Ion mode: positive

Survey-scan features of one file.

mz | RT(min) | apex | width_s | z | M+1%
608.591 | 15.11 | 1.0e2 | 11 | - | -
622.613 | 15.11 | 9.4e1 | 12 | - | -
396.334 | 15.11 | 8.8e1 | 7 | - | -
644.596 | 15.11 | 6.2e1 | 6 | - | -
286.902 | 15.11 | 4.7e1 | 6 | - | -
569.571 | 15.11 | 4.1e1 | 6 | - | -
398.372 | 15.11 | 3.9e1 | 13 | - | -
676.642 | 15.11 | 3.9e1 | 4 | - | -
535.493 | 15.12 | 1.2e2 | 7 | - | -
549.503 | 15.12 | 9.6e1 | 7 | - | -
488.408 | 15.12 | 7.8e1 | 7 | - | -
559.487 | 15.12 | 7.7e1 | 16 | - | -
577.531 | 15.12 | 7.1e1 | 3 | - | -
580.561 | 15.13 | 1.3e2 | 21 | 1 | 51
606.576 | 15.13 | 1.1e2 | 18 | 1 | 55
505.446 | 15.13 | 9.5e1 | 25 | - | -
593.564 | 15.13 | 7.4e1 | 4 | - | -
633.604 | 15.13 | 5.7e1 | 13 | - | -
642.579 | 15.13 | 5.5e1 | 5 | - | -
401.277 | 15.13 | 5.4e1 | 3 | - | -
583.588 | 15.13 | 4.0e1 | 9 | - | -
241.883 | 15.13 | 3.8e1 | 6 | - | -
673.634 | 15.13 | 3.7e1 | 4 | - | -
501.398 | 15.13 | 3.6e1 | 3 | - | -
555.563 | 15.14 | 3.6e1 | 4 | - | -
500.512 | 15.14 | 3.6e1 | 5 | - | -
117.963 | 15.14 | 3.5e1 | 38 | - | -
646.609 | 15.15 | 8.5e1 | 10 | - | -
428.414 | 15.15 | 5.8e1 | 7 | - | -
489.414 | 15.15 | 5.6e1 | 22 | - | -
156.994 | 15.15 | 4.3e1 | 13 | - | -
596.491 | 15.15 | 4.3e1 | 9 | - | -
472.471 | 15.15 | 4.2e1 | 11 | - | -
672.631 | 15.15 | 4.0e1 | 4 | - | -
291.253 | 15.15 | 3.6e1 | 5 | - | -
502.425 | 15.15 | 9.6e1 | 17 | - | -
442.432 | 15.15 | 8.8e1 | 23 | - | -
453.410 | 15.15 | 8.5e1 | 35 | - | -
499.500 | 15.15 | 5.2e1 | 15 | - | -
617.548 | 15.15 | 4.6e1 | 4 | - | -
760.553 | 15.15 | 4.5e1 | 7 | - | -
460.384 | 15.15 | 4.3e1 | 4 | - | -
446.360 | 15.15 | 4.2e1 | 5 | - | -
410.351 | 15.16 | 1.2e2 | 22 | - | -
565.529 | 15.16 | 7.8e1 | 4 | - | -
636.615 | 15.16 | 7.0e1 | 4 | - | -
716.527 | 15.16 | 5.5e1 | 3 | - | -
425.378 | 15.16 | 5.2e1 | 7 | - | -
397.334 | 15.16 | 4.3e1 | 7 | - | -
458.360 | 15.16 | 3.7e1 | 12 | - | -
610.609 | 15.17 | 7.9e1 | 6 | - | -
575.514 | 15.17 | 7.7e1 | 9 | - | -
245.880 | 15.17 | 6.6e1 | 6 | - | -
487.367 | 15.17 | 6.3e1 | 6 | - | -
503.428 | 15.17 | 6.3e1 | 10 | - | -
494.801 | 15.17 | 5.7e1 | 15 | - | -
101.509 | 15.17 | 5.7e1 | 32 | - | -
666.658 | 15.17 | 4.6e1 | 6 | - | -
528.549 | 15.17 | 3.9e1 | 4 | - | -
500.499 | 15.17 | 3.8e1 | 4 | - | -
444.348 | 15.17 | 3.5e1 | 6 | - | -
526.424 | 15.18 | 1.3e2 | 59 | - | -
640.569 | 15.18 | 5.8e1 | 5 | - | -
702.525 | 15.19 | 8.7e1 | 22 | - | -
512.402 | 15.19 | 8.1e1 | 19 | - | -
605.572 | 15.19 | 7.1e1 | 12 | - | -
589.529 | 15.19 | 6.6e1 | 3 | - | -
457.456 | 15.19 | 4.4e1 | 4 | - | -
414.400 | 15.19 | 3.7e1 | 5 | - | -
378.328 | 15.19 | 3.5e1 | 4 | - | -
625.628 | 15.19 | 3.4e1 | 9 | - | -
490.430 | 15.20 | 1.5e2 | 30 | - | -
523.498 | 15.20 | 1.3e2 | 5 | - | -
424.375 | 15.20 | 1.0e2 | 7 | - | -
656.580 | 15.20 | 6.7e1 | 4 | - | -
256.916 | 15.20 | 5.4e1 | 4 | - | -
555.439 | 15.20 | 4.8e1 | 7 | - | -
427.391 | 15.20 | 4.4e1 | 6 | - | -
677.646 | 15.20 | 3.4e1 | 5 | - | -
660.470 | 15.20 | 3.4e1 | 6 | - | -
223.989 | 15.20 | 1.3e2 | 82 | - | -
497.474 | 15.20 | 1.3e2 | 14 | - | -
519.467 | 15.20 | 1.1e2 | 3 | - | -
540.532 | 15.20 | 1.1e2 | 7 | - | -
465.410 | 15.20 | 9.6e1 | 35 | - | -
142.993 | 15.20 | 6.8e1 | 26 | - | -
165.992 | 15.20 | 6.8e1 | 36 | - | -
554.440 | 15.20 | 6.4e1 | 16 | - | -
286.909 | 15.20 | 5.9e1 | 4 | - | -
686.511 | 15.20 | 3.9e1 | 4 | - | -
747.555 | 15.20 | 3.5e1 | 3 | - | -
172.984 | 15.20 | 3.5e1 | 4 | - | -
467.430 | 15.21 | 1.1e2 | 38 | - | -
491.431 | 15.21 | 9.1e1 | 21 | - | -
517.443 | 15.21 | 7.5e1 | 23 | - | -
335.273 | 15.21 | 6.8e1 | 22 | - | -
650.637 | 15.21 | 6.7e1 | 18 | - | -
543.452 | 15.21 | 6.1e1 | 7 | - | -
111.279 | 15.21 | 5.5e1 | 18 | - | -
513.413 | 15.21 | 5.1e1 | 4 | - | -
541.435 | 15.21 | 4.8e1 | 8 | - | -
457.345 | 15.21 | 3.9e1 | 6 | - | -
185.994 | 15.21 | 3.7e1 | 6 | - | -
512.507 | 15.22 | 1.4e2 | 6 | - | -
462.401 | 15.22 | 8.9e1 | 5 | - | -
598.497 | 15.22 | 8.2e1 | 4 | - | -
644.594 | 15.22 | 7.6e1 | 8 | 1 | 59
619.576 | 15.22 | 6.8e1 | 6 | - | -
379.300 | 15.22 | 5.5e1 | 17 | - | -
527.428 | 15.22 | 5.3e1 | 5 | - | -
241.886 | 15.22 | 4.5e1 | 4 | - | -
499.385 | 15.22 | 4.0e1 | 5 | - | -
111.327 | 15.22 | 3.8e1 | 21 | - | -
614.506 | 15.23 | 1.5e2 | 6 | - | -
483.464 | 15.23 | 1.2e2 | 10 | - | -
581.572 | 15.23 | 7.9e1 | 6 | - | -
423.345 | 15.23 | 6.6e1 | 6 | - | -
515.425 | 15.23 | 6.5e1 | 7 | - | -
633.591 | 15.23 | 6.2e1 | 4 | - | -
623.607 | 15.23 | 5.1e1 | 7 | - | -
654.576 | 15.23 | 5.0e1 | 7 | - | -
631.575 | 15.23 | 4.7e1 | 5 | - | -
186.981 | 15.24 | 1.4e2 | 53 | 1 | 17
606.573 | 15.24 | 1.3e2 | 3 | - | -
113.017 | 15.24 | 1.3e2 | 46 | - | -
243.885 | 15.24 | 1.3e2 | 31 | - | -
498.392 | 15.24 | 1.0e2 | 20 | - | -
565.538 | 15.24 | 8.9e1 | 18 | - | -
636.620 | 15.24 | 8.8e1 | 5 | - | -
145.958 | 15.24 | 7.5e1 | 45 | - | -
589.539 | 15.24 | 7.0e1 | 7 | - | -
451.401 | 15.24 | 6.5e1 | 7 | - | -
716.540 | 15.24 | 6.3e1 | 10 | - | -
640.548 | 15.24 | 5.6e1 | 4 | - | -
435.357 | 15.24 | 5.4e1 | 20 | - | -
672.635 | 15.24 | 4.6e1 | 6 | - | -
554.545 | 15.25 | 1.3e2 | 13 | - | -
596.598 | 15.25 | 9.9e1 | 5 | - | -
646.608 | 15.25 | 9.2e1 | 5 | - | -
383.215 | 15.25 | 6.8e1 | 4 | - | -
559.495 | 15.25 | 6.3e1 | 5 | - | -
435.364 | 15.25 | 6.3e1 | 4 | - | -
527.525 | 15.25 | 5.6e1 | 4 | - | -
286.904 | 15.25 | 5.4e1 | 6 | - | -
672.512 | 15.25 | 5.3e1 | 7 | - | -
485.381 | 15.25 | 5.2e1 | 7 | - | -
114.017 | 15.25 | 4.3e1 | 43 | - | -
663.641 | 15.25 | 4.0e1 | 4 | - | -
760.552 | 15.25 | 3.7e1 | 4 | - | -
456.447 | 15.26 | 1.2e2 | 23 | - | -
424.369 | 15.26 | 1.1e2 | 9 | - | -
505.442 | 15.26 | 9.9e1 | 5 | - | -
513.506 | 15.26 | 8.0e1 | 8 | - | -
605.557 | 15.26 | 8.0e1 | 6 | - | -
626.547 | 15.26 | 6.8e1 | 2 | - | -
411.360 | 15.26 | 6.5e1 | 5 | - | -
428.413 | 15.26 | 5.3e1 | 7 | - | -
631.586 | 15.26 | 4.9e1 | 4 | - | -
698.620 | 15.26 | 4.3e1 | 5 | - | -
554.554 | 15.26 | 1.0e2 | 4 | - | -
488.408 | 15.26 | 9.0e1 | 3 | - | -
545.475 | 15.26 | 8.2e1 | 4 | - | -
577.535 | 15.26 | 7.8e1 | 6 | - | -
245.883 | 15.26 | 7.5e1 | 16 | - | -
474.399 | 15.26 | 7.1e1 | 5 | - | -
282.278 | 15.26 | 7.0e1 | 15 | - | -
338.333 | 15.26 | 3.5e1 | 9 | - | -
185.989 | 15.26 | 3.4e1 | 3 | - | -
537.511 | 15.27 | 1.2e2 | 18 | - | -
542.453 | 15.27 | 1.2e2 | 4 | - | -
636.616 | 15.27 | 9.5e1 | 4 | - | -
487.372 | 15.27 | 7.0e1 | 8 | - | -
499.496 | 15.27 | 6.7e1 | 6 | - | -
401.281 | 15.27 | 6.1e1 | 8 | - | -
616.449 | 15.27 | 5.6e1 | 10 | - | -
670.607 | 15.27 | 5.5e1 | 5 | - | -
432.350 | 15.27 | 3.3e1 | 9 | - | -
464.414 | 15.28 | 1.4e2 | 38 | - | -
526.517 | 15.28 | 1.4e2 | 7 | - | -
658.496 | 15.28 | 1.0e2 | 15 | 1 | 42
426.401 | 15.28 | 7.5e1 | 13 | - | -
621.264 | 15.29 | 1.1e2 | 8 | - | -
505.449 | 15.29 | 1.0e2 | 4 | - | -
662.633 | 15.29 | 8.0e1 | 18 | - | -
603.546 | 15.29 | 6.9e1 | 3 | - | -
449.376 | 15.29 | 5.6e1 | 3 | - | -
457.453 | 15.29 | 5.0e1 | 12 | - | -
458.462 | 15.29 | 3.8e1 | 3 | - | -
590.551 | 15.30 | 1.6e2 | 27 | - | -
559.124 | 15.30 | 1.0e2 | 6 | 1 | 52
660.613 | 15.30 | 9.0e1 | 5 | - | -
628.563 | 15.30 | 7.9e1 | 4 | - | -
684.611 | 15.30 | 6.2e1 | 8 | - | -
434.364 | 15.30 | 5.8e1 | 15 | - | -
597.505 | 15.30 | 5.0e1 | 3 | - | -
637.634 | 15.30 | 5.0e1 | 5 | - | -
453.777 | 15.30 | 4.4e1 | 21 | - | -
542.561 | 15.30 | 4.2e1 | 8 | - | -
223.068 | 15.30 | 4.2e1 | 4 | - | -
611.493 | 15.30 | 3.9e1 | 5 | - | -
355.067 | 15.30 | 3.6e1 | 6 | - | -
489.330 | 15.30 | 3.6e1 | 4 | - | -
502.432 | 15.31 | 1.1e2 | 10 | - | -
609.591 | 15.31 | 8.2e1 | 5 | - | -
397.333 | 15.31 | 5.4e1 | 4 | - | -
421.343 | 15.31 | 5.2e1 | 14 | - | -
538.149 | 15.31 | 4.8e1 | 4 | - | -
407.331 | 15.31 | 3.9e1 | 20 | - | -
462.399 | 15.31 | 8.3e1 | 11 | - | -
485.478 | 15.31 | 8.1e1 | 18 | - | -
585.485 | 15.31 | 6.6e1 | 4 | - | -
555.555 | 15.31 | 6.5e1 | 7 | - | -
439.395 | 15.31 | 6.4e1 | 10 | - | -
391.283 | 15.31 | 5.9e1 | 11 | - | -
460.379 | 15.31 | 5.6e1 | 9 | - | -
379.301 | 15.31 | 5.4e1 | 5 | - | -
712.630 | 15.31 | 3.5e1 | 5 | - | -
570.179 | 15.32 | 9.7e1 | 5 | - | -
479.425 | 15.32 | 9.2e1 | 4 | - | -
520.132 | 15.32 | 7.4e1 | 6 | - | -
621.601 | 15.32 | 6.9e1 | 10 | - | -
527.418 | 15.32 | 6.3e1 | 15 | - | -
426.397 | 15.32 | 6.0e1 | 12 | - | -
499.489 | 15.32 | 5.8e1 | 3 | - | -
690.658 | 15.32 | 5.1e1 | 14 | - | -
663.644 | 15.32 | 4.1e1 | 4 | - | -
561.113 | 15.32 | 3.9e1 | 3 | - | -
430.429 | 15.32 | 3.8e1 | 5 | - | -
420.350 | 15.32 | 3.7e1 | 6 | - | -
140.997 | 15.33 | 1.4e2 | 66 | - | -
243.885 | 15.33 | 1.4e2 | 36 | 1 | 23
481.444 | 15.33 | 1.3e2 | 5 | - | -
112.519 | 15.33 | 1.2e2 | 50 | - | -
519.127 | 15.33 | 1.1e2 | 5 | - | -
537.142 | 15.33 | 1.0e2 | 6 | - | -
545.469 | 15.33 | 9.4e1 | 4 | - | -
648.624 | 15.33 | 9.2e1 | 11 | - | -
100.013 | 15.33 | 8.4e1 | 25 | - | -
595.583 | 15.33 | 8.1e1 | 6 | - | -
607.579 | 15.33 | 8.0e1 | 14 | - | -
115.967 | 15.33 | 7.1e1 | 41 | - | -
668.583 | 15.33 | 5.7e1 | 11 | - | -
447.362 | 15.33 | 5.7e1 | 21 | - | -
472.468 | 15.33 | 4.8e1 | 4 | - | -
611.507 | 15.33 | 4.3e1 | 4 | - | -
241.885 | 15.33 | 4.1e1 | 7 | - | -
702.659 | 15.33 | 4.0e1 | 6 | - | -
675.643 | 15.33 | 3.7e1 | 6 | - | -
503.421 | 15.34 | 7.9e1 | 9 | - | -
631.579 | 15.34 | 5.9e1 | 6 | - | -
473.354 | 15.34 | 5.3e1 | 8 | - | -
500.509 | 15.34 | 5.0e1 | 4 | - | -
540.435 | 15.35 | 9.3e1 | 42 | - | -
577.541 | 15.35 | 9.1e1 | 4 | - | -
619.576 | 15.35 | 8.8e1 | 7 | - | -
670.583 | 15.35 | 6.5e1 | 5 | - | -
637.619 | 15.35 | 5.9e1 | 4 | - | -
760.558 | 15.35 | 5.0e1 | 4 | - | -
156.993 | 15.35 | 4.6e1 | 4 | - | -
663.441 | 15.35 | 4.0e1 | 7 | - | -
415.305 | 15.35 | 3.9e1 | 4 | - | -
429.311 | 15.35 | 3.8e1 | 8 | - | -
291.244 | 15.35 | 3.7e1 | 5 | - | -
556.464 | 15.36 | 1.5e2 | 9 | - | -
539.518 | 15.36 | 1.2e2 | 12 | - | -
505.443 | 15.36 | 1.1e2 | 7 | - | -
529.425 | 15.36 | 9.4e1 | 22 | - | -
585.496 | 15.36 | 8.0e1 | 12 | - | -
672.617 | 15.36 | 6.7e1 | 4 | - | -
352.297 | 15.36 | 3.7e1 | 5 | - | -
438.391 | 15.37 | 1.4e2 | 57 | - | -
600.522 | 15.37 | 1.3e2 | 6 | - | -
642.571 | 15.37 | 8.1e1 | 5 | - | -
433.349 | 15.37 | 5.4e1 | 5 | - | -
790.572 | 15.37 | 5.3e1 | 10 | - | -
690.647 | 15.37 | 4.8e1 | 3 | - | -
113.968 | 15.37 | 4.4e1 | 19 | - | -
302.892 | 15.37 | 4.3e1 | 7 | - | -
450.398 | 15.37 | 1.0e2 | 30 | - | -
543.449 | 15.37 | 8.5e1 | 7 | - | -
499.495 | 15.37 | 7.8e1 | 4 | - | -
474.394 | 15.37 | 7.3e1 | 8 | - | -
500.494 | 15.37 | 6.6e1 | 3 | - | -
633.590 | 15.37 | 6.4e1 | 4 | - | -
286.905 | 15.37 | 5.7e1 | 28 | - | -
645.606 | 15.37 | 5.4e1 | 4 | - | -
425.374 | 15.37 | 5.1e1 | 10 | - | -
704.682 | 15.37 | 4.3e1 | 13 | - | -
458.455 | 15.37 | 3.8e1 | 5 | - | -
575.388 | 15.37 | 3.8e1 | 5 | - | -
531.444 | 15.38 | 1.1e2 | 7 | - | -
648.614 | 15.38 | 1.1e2 | 3 | - | -
650.636 | 15.38 | 9.0e1 | 10 | - | -
581.569 | 15.38 | 9.0e1 | 8 | - | -
571.476 | 15.38 | 8.6e1 | 14 | - | -
442.428 | 15.38 | 8.5e1 | 22 | - | -
670.599 | 15.38 | 7.1e1 | 5 | - | -
658.609 | 15.38 | 6.8e1 | 9 | 1 | 59
394.338 | 15.38 | 5.6e1 | 22 | - | -
101.011 | 15.38 | 5.3e1 | 34 | - | -
661.619 | 15.38 | 5.1e1 | 13 | - | -
666.665 | 15.38 | 4.9e1 | 5 | - | -
444.447 | 15.38 | 4.4e1 | 14 | - | -
414.409 | 15.38 | 4.0e1 | 4 | - | -
284.910 | 15.39 | 1.1e2 | 71 | - | -
517.433 | 15.39 | 9.4e1 | 5 | - | -
141.963 | 15.39 | 8.8e1 | 4 | - | -
471.465 | 15.39 | 6.9e1 | 29 | - | -
541.442 | 15.39 | 6.1e1 | 5 | - | -
439.385 | 15.39 | 5.9e1 | 7 | - | -
652.645 | 15.39 | 5.4e1 | 3 | - | -
420.343 | 15.39 | 4.3e1 | 6 | - | -
511.487 | 15.40 | 1.4e2 | 4 | - | -
573.491 | 15.40 | 1.1e2 | 8 | - | -
621.591 | 15.40 | 8.7e1 | 15 | - | -
554.441 | 15.40 | 8.6e1 | 5 | - | -
589.543 | 15.40 | 8.4e1 | 4 | - | -
462.395 | 15.40 | 8.3e1 | 14 | - | -
423.350 | 15.40 | 7.3e1 | 8 | - | -
142.992 | 15.40 | 6.6e1 | 31 | - | -
437.367 | 15.40 | 6.6e1 | 4 | - | -
688.646 | 15.40 | 6.5e1 | 14 | - | -
583.588 | 15.40 | 6.0e1 | 10 | - | -
569.578 | 15.40 | 5.0e1 | 4 | - | -
689.641 | 15.40 | 4.4e1 | 4 | - | -
424.370 | 15.41 | 1.2e2 | 16 | - | -
571.467 | 15.41 | 9.9e1 | 18 | - | -
545.468 | 15.41 | 9.7e1 | 4 | - | -
596.599 | 15.41 | 9.3e1 | 6 | - | -
453.405 | 15.41 | 9.0e1 | 17 | - | -
514.430 | 15.41 | 8.0e1 | 10 | - | -
437.372 | 15.41 | 7.0e1 | 18 | - | -
746.543 | 15.41 | 6.5e1 | 12 | - | -
411.362 | 15.41 | 6.4e1 | 5 | - | -
597.506 | 15.41 | 5.8e1 | 4 | - | -
412.384 | 15.41 | 5.2e1 | 18 | - | -
357.263 | 15.41 | 5.1e1 | 5 | - | -
428.417 | 15.41 | 5.1e1 | 5 | - | -
616.446 | 15.41 | 5.1e1 | 3 | - | -
156.994 | 15.41 | 4.4e1 | 10 | - | -
378.330 | 15.41 | 3.8e1 | 5 | - | -
270.278 | 15.41 | 3.4e1 | 3 | - | -
351.269 | 15.41 | 3.4e1 | 14 | - | -
547.491 | 15.42 | 1.6e2 | 25 | - | -
563.519 | 15.42 | 1.3e2 | 23 | - | -
584.494 | 15.42 | 1.3e2 | 8 | - | -
567.549 | 15.42 | 8.7e1 | 13 | - | -
515.416 | 15.42 | 7.0e1 | 8 | - | -
411.355 | 15.42 | 6.0e1 | 9 | - | -
421.348 | 15.42 | 5.9e1 | 16 | - | -
494.804 | 15.42 | 5.5e1 | 13 | - | -
700.653 | 15.42 | 4.1e1 | 5 | - | -
419.327 | 15.42 | 4.1e1 | 10 | - | -
531.457 | 15.42 | 9.5e1 | 9 | - | -
491.427 | 15.42 | 9.0e1 | 8 | - | -
448.379 | 15.42 | 8.2e1 | 23 | - | -
617.564 | 15.42 | 7.3e1 | 6 | - | -
421.341 | 15.42 | 5.9e1 | 4 | - | -
527.417 | 15.42 | 5.5e1 | 5 | - | -
682.597 | 15.42 | 5.4e1 | 5 | - | -
528.547 | 15.42 | 4.6e1 | 4 | - | -
415.298 | 15.42 | 3.6e1 | 4 | - | -
744.546 | 15.42 | 3.5e1 | 6 | - | -
401.282 | 15.43 | 7.4e1 | 4 | - | -
623.610 | 15.43 | 6.3e1 | 6 | - | -
503.419 | 15.44 | 7.9e1 | 9 | - | -
677.633 | 15.44 | 3.9e1 | 5 | - | -
244.886 | 15.44 | 3.4e1 | 17 | - | -
533.475 | 15.45 | 1.3e2 | 16 | - | -
445.316 | 15.45 | 8.7e1 | 7 | - | -
654.585 | 15.45 | 8.2e1 | 4 | - | -
425.370 | 15.45 | 7.8e1 | 17 | - | -
678.674 | 15.45 | 5.7e1 | 4 | - | -
486.484 | 15.45 | 5.4e1 | 4 | - | -
397.333 | 15.45 | 5.2e1 | 3 | - | -
414.400 | 15.45 | 3.9e1 | 9 | - | -
680.577 | 15.45 | 3.4e1 | 5 | - | -
542.444 | 15.46 | 1.5e2 | 25 | - | -
438.382 | 15.46 | 1.2e2 | 4 | - | -
456.442 | 15.46 | 1.1e2 | 10 | 1 | 39
605.566 | 15.46 | 9.8e1 | 17 | - | -
485.479 | 15.46 | 7.8e1 | 3 | - | -
449.374 | 15.46 | 6.9e1 | 17 | - | -
434.363 | 15.46 | 6.4e1 | 11 | - | -
447.360 | 15.46 | 5.7e1 | 5 | - | -
409.350 | 15.46 | 5.1e1 | 15 | - | -
407.330 | 15.46 | 4.3e1 | 9 | - | -
720.689 | 15.46 | 4.0e1 | 4 | - | -
691.668 | 15.46 | 3.5e1 | 6 | - | -
454.428 | 15.47 | 1.4e2 | 9 | - | -
634.602 | 15.47 | 1.4e2 | 6 | 1 | 63
410.350 | 15.47 | 1.3e2 | 15 | - | -
512.406 | 15.47 | 9.4e1 | 11 | - | -
633.601 | 15.47 | 7.7e1 | 7 | - | -
513.404 | 15.47 | 7.4e1 | 4 | - | -
435.363 | 15.47 | 7.0e1 | 14 | - | -
489.404 | 15.47 | 6.9e1 | 7 | - | -
541.433 | 15.47 | 5.9e1 | 6 | - | -
528.540 | 15.47 | 5.5e1 | 4 | - | -
256.910 | 15.47 | 4.6e1 | 5 | - | -
